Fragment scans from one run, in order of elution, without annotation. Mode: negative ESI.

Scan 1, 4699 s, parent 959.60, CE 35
913.04,1.00

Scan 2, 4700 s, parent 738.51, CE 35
279.21,1.00
280.25,0.09
476.12,0.12

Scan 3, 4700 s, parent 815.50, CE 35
537.32,0.45
538.44,0.08
555.39,0.04
559.16,1.00
560.31,0.21
769.38,0.25
770.34,0.11
771.41,0.10

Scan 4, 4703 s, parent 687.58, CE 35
641.50,1.00
642.58,0.17

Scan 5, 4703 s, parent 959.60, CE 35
656.85,0.05
913.13,1.00

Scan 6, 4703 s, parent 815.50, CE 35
537.23,0.37
538.12,0.05
556.43,0.04
559.24,1.00
560.40,0.28
561.29,0.05
748.01,0.05
769.34,0.30
770.35,0.14
771.29,0.20

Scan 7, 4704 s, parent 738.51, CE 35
279.19,1.00
280.24,0.16
476.31,0.18

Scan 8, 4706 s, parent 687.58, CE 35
641.52,1.00
642.62,0.19

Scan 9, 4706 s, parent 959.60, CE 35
657.01,0.05
913.12,1.00

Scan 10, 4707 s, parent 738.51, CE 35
279.28,1.00
280.28,0.09
476.15,0.17
477.06,0.05

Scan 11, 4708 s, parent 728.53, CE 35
267.17,1.00
268.25,0.15
281.23,0.41
282.15,0.10
478.24,0.16
523.55,0.04
580.33,0.04
659.28,0.05
668.09,0.11
709.45,0.04
710.13,0.13

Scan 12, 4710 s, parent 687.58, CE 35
641.46,1.00
642.50,0.18

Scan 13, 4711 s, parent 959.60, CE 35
635.06,0.05
913.05,1.00

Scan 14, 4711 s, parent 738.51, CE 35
279.21,1.00
280.26,0.15
476.24,0.14

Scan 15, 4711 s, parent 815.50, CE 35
537.17,0.32
538.15,0.05
559.22,1.00
560.25,0.14
769.29,0.21
770.27,0.10
771.26,0.05

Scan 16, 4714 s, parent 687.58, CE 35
641.52,1.00
642.52,0.16

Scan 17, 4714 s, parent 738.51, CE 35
279.16,1.00
280.20,0.19
476.21,0.10

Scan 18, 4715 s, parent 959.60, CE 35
913.08,1.00

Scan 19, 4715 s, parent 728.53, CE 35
253.23,0.05
267.13,1.00
268.24,0.13
281.29,0.35
282.14,0.04
295.32,0.06
478.28,0.09
579.25,0.05
659.23,0.06
668.12,0.07
709.49,0.05
710.18,0.19
711.24,0.07

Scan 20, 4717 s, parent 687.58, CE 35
641.53,1.00
642.50,0.18

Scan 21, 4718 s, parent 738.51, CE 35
279.26,1.00
280.29,0.13
476.13,0.11

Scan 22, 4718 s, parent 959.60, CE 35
656.99,0.05
913.11,1.00

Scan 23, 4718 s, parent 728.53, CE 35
267.27,1.00
268.17,0.15
281.26,0.50
282.40,0.09
478.15,0.18
479.36,0.08
659.09,0.08
660.13,0.06
668.13,0.05
680.86,0.05
683.24,0.05
709.25,0.06
710.19,0.16
711.26,0.04

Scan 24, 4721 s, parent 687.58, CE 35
641.47,1.00
642.58,0.18

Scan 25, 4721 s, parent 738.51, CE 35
279.19,1.00
280.30,0.22
476.18,0.13
477.52,0.05

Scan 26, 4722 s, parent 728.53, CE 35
267.27,1.00
268.29,0.17
281.32,0.53
282.39,0.06
295.20,0.05
478.29,0.28
524.70,0.07
659.09,0.04
685.09,0.04
709.84,0.16

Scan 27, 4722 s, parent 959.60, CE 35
634.97,0.05
657.11,0.04
912.55,0.12
913.24,1.00

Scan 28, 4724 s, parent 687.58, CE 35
641.46,1.00
642.58,0.19

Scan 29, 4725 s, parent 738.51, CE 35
279.26,1.00
280.35,0.14
476.17,0.13
477.21,0.05

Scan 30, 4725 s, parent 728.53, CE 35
267.20,1.00
268.27,0.12
281.29,0.47
282.28,0.06
295.43,0.04
478.16,0.12
579.21,0.04
659.00,0.04
660.48,0.04
709.18,0.05
710.08,0.22
713.42,0.05

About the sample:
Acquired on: Thermo Scientific LTQ FT
